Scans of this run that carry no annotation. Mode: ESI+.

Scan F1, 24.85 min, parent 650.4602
strong (>30%): 408.392

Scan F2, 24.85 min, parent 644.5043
strong (>30%): 609.487 610.488
medium (5-30%): 287.237 305.245 319.226 323.251 591.481 592.474 611.475
weak (<5%): 247.210 269.213 288.235 306.248 324.262 337.229 513.390 593.488 611.567 611.647

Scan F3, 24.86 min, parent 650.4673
strong (>30%): 650.476
medium (5-30%): 337.262
weak (<5%): 281.161 648.826

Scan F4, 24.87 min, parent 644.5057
strong (>30%): 609.484 610.485
medium (5-30%): 287.233 305.249 319.224 591.481 592.484 611.493
weak (<5%): 288.249 301.222 306.254 320.232 323.264 337.234 513.378 527.410 593.478

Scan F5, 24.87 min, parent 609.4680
strong (>30%): 287.233 301.215 305.248 319.224 591.476
medium (5-30%): 135.115 173.140 189.159 229.210 269.225 273.251 283.201 288.238 291.225 302.197 306.246 320.231 323.265 337.248 513.437 591.608 592.478

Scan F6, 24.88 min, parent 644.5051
strong (>30%): 609.487 610.488
medium (5-30%): 287.233 305.249 319.227 591.473 592.474 611.492
weak (<5%): 273.262 301.210 305.339 306.251 320.231 323.260 337.239 609.692

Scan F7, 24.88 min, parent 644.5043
strong (>30%): 609.485 610.486
medium (5-30%): 287.237 305.246 319.226 337.231 591.472 592.472 611.489
weak (<5%): 273.257 301.217 320.232 323.255

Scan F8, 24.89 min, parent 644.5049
strong (>30%): 609.485 610.490
medium (5-30%): 287.237 305.245 319.224 320.231 337.234 591.472 592.475 611.491
weak (<5%): 273.261 301.212 323.263

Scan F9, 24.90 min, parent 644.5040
strong (>30%): 319.224 609.486 610.485
medium (5-30%): 273.258 305.245 337.239 591.472 592.479 611.490
weak (<5%): 287.235 301.218 320.227 593.473

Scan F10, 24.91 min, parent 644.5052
strong (>30%): 319.225 609.486 610.489
medium (5-30%): 273.254 301.217 320.228 337.235 591.475 592.482 611.493
weak (<5%): 287.233 305.240

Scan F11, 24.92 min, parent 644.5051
strong (>30%): 319.225 609.486 610.487
medium (5-30%): 301.216 320.230 337.238 591.475 592.476 611.496
weak (<5%): 273.254 287.238 305.249 593.477

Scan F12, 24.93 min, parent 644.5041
strong (>30%): 319.228 609.485 610.485
medium (5-30%): 301.215 320.229 337.238 591.471 592.481 611.493
weak (<5%): 273.259 287.244 305.245 593.478

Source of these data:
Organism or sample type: Eremophila perglandulosa
Mass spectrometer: micrOTOF-Q II
This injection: phylogenetic clade: h; setting: eremean; material: leaf extract
Study: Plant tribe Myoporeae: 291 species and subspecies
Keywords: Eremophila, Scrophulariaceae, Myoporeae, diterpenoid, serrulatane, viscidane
